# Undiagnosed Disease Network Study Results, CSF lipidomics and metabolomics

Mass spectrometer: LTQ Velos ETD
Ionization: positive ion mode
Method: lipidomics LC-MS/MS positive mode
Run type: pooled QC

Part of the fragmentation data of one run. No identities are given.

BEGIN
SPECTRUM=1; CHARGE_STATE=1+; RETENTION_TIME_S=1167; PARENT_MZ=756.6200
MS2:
183.9554; 100,
184.9680; 39,
185.9793; 25,
187.0167; 3
END

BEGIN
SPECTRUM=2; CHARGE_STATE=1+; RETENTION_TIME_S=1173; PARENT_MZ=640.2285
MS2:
206.9611; 3,
237.0197; 100,
311.0213; 15,
355.0319; 3,
368.9838; 2,
370.9859; 13,
384.9911; 7,
459.0563; 4,
519.0191; 2
END

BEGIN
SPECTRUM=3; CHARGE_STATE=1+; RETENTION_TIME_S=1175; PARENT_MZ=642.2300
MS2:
237.0792; 100,
238.0798; 29,
239.0758; 42,
311.0981; 3,
313.0938; 2
END

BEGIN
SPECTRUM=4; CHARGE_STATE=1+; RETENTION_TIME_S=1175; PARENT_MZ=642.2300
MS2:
236.9821; 100,
237.9936; 36,
238.9999; 61,
311.0569; 13,
312.0402; 7,
313.0042; 13,
357.0284; 5,
370.9832; 11,
371.9557; 5,
373.0979; 13,
385.0531; 4,
387.0485; 6,
461.0486; 4,
535.1024; 4
END

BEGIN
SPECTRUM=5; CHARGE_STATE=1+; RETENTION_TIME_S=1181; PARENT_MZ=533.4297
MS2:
275.3333; 11,
293.2540; 13,
311.2186; 9,
347.2309; 24,
385.3739; 10,
403.3431; 10,
473.2891; 37,
474.2423; 48,
475.2832; 38,
491.7554; 21,
503.5236; 13,
515.4713; 100,
516.3702; 21,
524.8012; 16
END

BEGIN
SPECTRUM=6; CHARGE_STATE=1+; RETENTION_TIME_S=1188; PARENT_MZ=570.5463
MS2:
121.0917; 3,
122.9939; 5,
135.0348; 9,
137.1271; 6,
148.9986; 7,
151.0717; 3,
158.1895; 3,
225.1146; 48,
271.3210; 5,
272.2429; 100,
328.2752; 18,
496.5129; 15,
514.4840; 4,
553.4250; 5
END

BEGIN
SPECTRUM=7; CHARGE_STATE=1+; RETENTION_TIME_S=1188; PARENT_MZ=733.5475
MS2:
120.9661; 49,
145.9978; 5,
164.0083; 95,
225.2215; 3,
272.2967; 4,
401.2063; 4,
419.2168; 4,
448.2818; 9,
570.5474; 99,
592.5289; 100,
610.5396; 4,
690.5060; 25,
733.5504; 6
END

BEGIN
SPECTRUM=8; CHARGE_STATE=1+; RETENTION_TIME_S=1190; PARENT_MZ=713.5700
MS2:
570.5932; 11,
571.6149; 16,
572.5345; 100
END

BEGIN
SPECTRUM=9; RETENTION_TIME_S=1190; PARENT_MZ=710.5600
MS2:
569.5024; 100,
570.4890; 20
END

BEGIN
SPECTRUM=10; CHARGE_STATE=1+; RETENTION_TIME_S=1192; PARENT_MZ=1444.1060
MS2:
120.9660; 31,
145.9981; 3,
164.0082; 80,
419.2137; 3,
448.2809; 4,
570.5462; 66,
591.5300; 3,
592.5283; 100,
593.5320; 2,
689.4969; 3,
690.5050; 52,
733.5479; 39
END

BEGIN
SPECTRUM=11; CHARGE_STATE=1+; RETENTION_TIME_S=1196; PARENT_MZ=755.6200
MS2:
124.9996; 3,
167.9796; 5,
184.0731; 100,
185.0768; 23,
185.9901; 3,
186.0776; 9,
287.1956; 2,
448.2820; 5,
466.2289; 2,
513.3052; 6,
712.4874; 4
END

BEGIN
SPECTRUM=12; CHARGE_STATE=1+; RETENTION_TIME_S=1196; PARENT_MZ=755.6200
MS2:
167.9357; 2,
184.0311; 100,
185.0130; 27,
186.0361; 9,
401.2256; 3,
448.3369; 7,
466.2027; 6,
491.3917; 3,
513.2842; 25,
514.2624; 4,
712.4756; 8,
713.5397; 2
END

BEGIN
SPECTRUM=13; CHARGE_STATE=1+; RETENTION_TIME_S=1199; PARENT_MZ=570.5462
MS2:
122.9853; 8,
135.0587; 6,
137.0573; 4,
149.0903; 4,
151.0967; 5,
225.0983; 38,
226.2630; 7,
254.2485; 24,
272.2108; 100,
273.2594; 7,
328.3549; 13,
371.2011; 6,
496.5165; 12,
553.3355; 10
END

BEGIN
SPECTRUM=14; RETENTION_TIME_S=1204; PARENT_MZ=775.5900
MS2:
146.9818; 72,
184.0733; 4,
385.2742; 4,
386.2766; 4,
474.2970; 5,
570.5476; 39,
591.5235; 3,
592.5287; 100,
716.5215; 71,
775.5952; 47
END

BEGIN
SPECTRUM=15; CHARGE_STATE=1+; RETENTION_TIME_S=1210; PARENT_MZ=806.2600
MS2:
163.0603; 3,
223.0637; 2,
237.0794; 100,
238.0798; 26,
239.0759; 27,
311.0981; 6,
312.0991; 2,
313.0953; 3,
623.4996; 3
END

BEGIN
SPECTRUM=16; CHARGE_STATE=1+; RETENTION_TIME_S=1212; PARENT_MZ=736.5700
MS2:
183.9959; 100,
184.9938; 26,
185.9837; 10
END

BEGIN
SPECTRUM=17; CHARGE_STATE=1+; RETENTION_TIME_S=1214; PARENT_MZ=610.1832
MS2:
147.0656; 4,
149.0448; 14,
221.0843; 33,
239.0951; 9,
266.9989; 12,
281.0511; 21,
285.0096; 20,
299.0615; 13,
326.9657; 3,
344.9765; 3,
355.0698; 100,
400.9843; 17,
415.0369; 11,
418.9948; 4
END

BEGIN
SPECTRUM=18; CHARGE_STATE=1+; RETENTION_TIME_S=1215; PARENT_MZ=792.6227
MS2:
104.1068; 21,
124.9994; 3,
146.9823; 3,
184.0732; 100,
237.0793; 12,
262.2541; 5,
478.3309; 11,
651.5341; 4,
774.5835; 4
END

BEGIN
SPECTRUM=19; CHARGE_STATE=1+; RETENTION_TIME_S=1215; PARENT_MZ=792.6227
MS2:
184.0467; 4,
478.2902; 4,
651.4479; 10,
732.5927; 2,
733.5477; 10,
734.5094; 100,
774.4971; 12,
775.3726; 2
END

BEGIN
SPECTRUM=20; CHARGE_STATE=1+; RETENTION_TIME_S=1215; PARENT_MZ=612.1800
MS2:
149.0448; 29,
221.0843; 41,
223.0807; 17,
266.9990; 15,
281.0512; 22,
283.0482; 16,
285.0096; 23,
287.0067; 20,
299.0616; 15,
355.0698; 66,
356.0704; 44,
357.0674; 100,
402.9821; 23,
417.0348; 14
END

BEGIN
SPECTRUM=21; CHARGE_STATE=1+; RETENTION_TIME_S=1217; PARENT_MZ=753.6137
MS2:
124.9998; 3,
146.9818; 3,
184.0732; 100,
570.5222; 26,
694.5147; 12
END

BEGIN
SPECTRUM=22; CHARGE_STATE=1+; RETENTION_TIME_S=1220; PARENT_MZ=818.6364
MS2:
184.0579; 5,
478.3376; 7,
504.3590; 4,
750.9511; 6,
753.5594; 14,
754.5285; 3,
758.5983; 5,
759.5503; 13,
760.6089; 100,
782.6069; 5,
798.5831; 3,
800.5255; 3,
801.4464; 4,
818.6349; 12
END

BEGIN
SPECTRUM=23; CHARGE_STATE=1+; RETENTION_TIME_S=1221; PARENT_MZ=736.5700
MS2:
124.9997; 3,
184.0731; 100,
185.0768; 26,
186.0775; 11
END

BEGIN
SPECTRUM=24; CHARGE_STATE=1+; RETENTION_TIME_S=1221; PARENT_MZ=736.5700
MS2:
183.9572; 100,
184.9493; 28,
185.9538; 10
END

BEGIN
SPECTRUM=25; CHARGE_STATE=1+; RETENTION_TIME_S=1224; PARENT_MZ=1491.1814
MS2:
713.6479; 2,
731.5413; 50,
745.5944; 2,
760.5219; 81,
774.5460; 8,
943.5425; 100
END

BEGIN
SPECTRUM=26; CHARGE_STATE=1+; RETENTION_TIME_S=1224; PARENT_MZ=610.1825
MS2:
147.0655; 8,
149.0447; 22,
221.0842; 43,
239.0949; 11,
266.9988; 21,
281.0510; 31,
285.0096; 36,
299.0616; 20,
326.9641; 5,
344.9769; 5,
355.0697; 100,
400.9839; 22,
415.0363; 11,
418.9946; 7
END

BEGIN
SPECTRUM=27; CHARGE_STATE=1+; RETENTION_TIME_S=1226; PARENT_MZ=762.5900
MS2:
184.0170; 100,
185.0089; 28,
186.0998; 10
END

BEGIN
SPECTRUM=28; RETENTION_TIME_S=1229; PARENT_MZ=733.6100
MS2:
183.9864; 100,
185.0698; 33,
185.9791; 11,
715.4932; 18
END

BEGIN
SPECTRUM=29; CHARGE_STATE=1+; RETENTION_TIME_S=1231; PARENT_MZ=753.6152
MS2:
184.0034; 72,
570.4931; 4,
612.5193; 10,
694.4831; 100
END

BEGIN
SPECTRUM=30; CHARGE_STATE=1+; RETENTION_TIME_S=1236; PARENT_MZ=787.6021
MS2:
183.9633; 100,
184.9144; 21,
185.9607; 7,
729.4620; 11
END
